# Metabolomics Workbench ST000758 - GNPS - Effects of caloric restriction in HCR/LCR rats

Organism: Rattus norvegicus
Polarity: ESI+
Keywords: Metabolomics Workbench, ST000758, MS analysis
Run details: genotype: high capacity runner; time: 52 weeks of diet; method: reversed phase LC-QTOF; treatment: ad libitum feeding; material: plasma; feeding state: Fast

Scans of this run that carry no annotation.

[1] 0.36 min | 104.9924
58.066 3
59.073 5
60.083 3
61.088 8
64.018 100
104.993 33

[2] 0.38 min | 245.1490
80.949 100
104.993 74
112.896 8
139.111 5
162.950 16
186.995 30
204.056 3
227.142 2
245.145 2

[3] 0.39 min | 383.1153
120.967 13
136.941 100
202.969 38
218.943 62
284.972 46
300.947 68

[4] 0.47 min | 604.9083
260.927 13
276.898 12
276.918 9
300.947 14
319.050 9
319.094 9
336.959 7
378.925 19
378.980 10
425.135 100
440.910 32
506.934 15
522.911 23
545.030 9

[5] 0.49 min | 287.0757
78.955 31
120.964 16
122.966 59
144.929 24
157.057 17
157.103 17
160.958 21
201.085 39
204.969 54
242.960 100
255.116 21
269.194 22
270.168 38
270.276 22

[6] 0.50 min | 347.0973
120.967 100
287.077 88
329.215 3
347.098 31

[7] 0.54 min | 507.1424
409.164 6
425.136 100
447.054 3
447.247 2
507.142 11

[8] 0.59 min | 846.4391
119.085 11
135.080 3
281.138 7
415.210 100
432.237 42
846.440 18

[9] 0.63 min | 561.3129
104.108 3
130.086 7
147.113 25
184.073 19
185.077 5
525.316 7
543.325 100

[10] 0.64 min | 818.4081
119.086 11
135.081 3
281.139 5
387.180 21
404.206 13
415.211 100
432.237 56
818.408 20

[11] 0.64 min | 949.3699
437.189 2
453.168 100
535.171 27
867.357 2
867.383 4
889.329 4
889.356 5
949.376 24

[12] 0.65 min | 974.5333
184.072 4
524.309 3
542.322 100
559.314 3
560.331 97
974.534 18

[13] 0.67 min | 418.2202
119.087 64
120.090 55
121.094 19
133.066 7
135.084 6
136.085 4
249.114 4
267.124 5
358.176 7
383.244 6
400.186 5
401.208 5
401.244 5
418.218 100

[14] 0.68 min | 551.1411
438.198 2
453.165 100
551.138 10

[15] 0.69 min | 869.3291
453.167 42
454.171 63
455.169 100

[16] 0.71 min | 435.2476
107.087 4
119.087 29
120.090 26
121.092 8
135.080 10
136.085 11
137.088 5
282.143 3
283.142 4
284.148 5
417.217 6
418.219 100
435.248 16

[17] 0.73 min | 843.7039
415.219 8
427.134 5
429.164 6
429.244 7
432.229 5
437.189 14
453.168 100
454.175 9
455.167 22
456.165 15
457.170 8
475.267 7
781.398 7
783.393 9

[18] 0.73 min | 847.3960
119.086 15
120.090 3
135.081 4
281.138 8
282.142 4
415.211 100
416.214 96
432.237 46
433.241 46

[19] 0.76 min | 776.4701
119.085 10
135.079 3
281.139 5
327.232 3
362.270 2
415.210 100
432.235 40
453.164 3
454.166 5
455.166 11
456.169 10
776.472 5

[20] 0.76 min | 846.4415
119.086 10
135.080 3
281.138 7
415.210 100
432.237 35
846.437 13

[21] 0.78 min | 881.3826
453.164 36
467.181 100
881.376 18

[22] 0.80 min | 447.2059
119.085 11
120.088 9
133.099 6
165.033 12
255.208 8
273.222 16
297.121 6
331.126 8
353.188 21
365.203 6
387.196 6
391.141 12
430.229 56
447.204 100

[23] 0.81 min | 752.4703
119.085 11
135.080 3
281.137 7
303.234 4
415.210 100
432.236 26
752.471 4

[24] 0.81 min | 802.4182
119.086 37
369.185 55
370.186 35
371.190 60
386.211 37
387.210 40
388.215 39
415.211 100
416.213 98
417.219 96
432.241 26
433.247 24
456.175 31
802.420 58

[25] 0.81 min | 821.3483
407.137 13
407.186 4
437.194 9
453.166 100
821.337 17

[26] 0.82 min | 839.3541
425.147 48
425.234 3
453.166 100
455.167 3
779.393 3
839.353 18

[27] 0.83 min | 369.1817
83.051 11
147.119 2
175.016 7
227.048 4
257.057 12
313.120 100
351.228 2
369.183 56

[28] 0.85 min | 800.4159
119.087 11
135.081 2
281.138 7
313.119 11
369.182 55
386.208 29
415.211 100
432.238 29
453.167 10
454.171 9
800.414 23

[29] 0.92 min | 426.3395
89.062 8
133.087 10
149.025 4
177.110 5
195.125 3
221.141 3
283.175 36
355.262 7
366.212 8
408.272 3
409.167 3
409.276 4
409.316 72
426.338 100

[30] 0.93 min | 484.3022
69.051 1
88.077 1
88.114 41
100.113 5
133.071 1
251.133 1
283.175 1
403.367 1
411.092 1
431.348 3
449.347 3
467.350 3
467.363 5
484.305 100
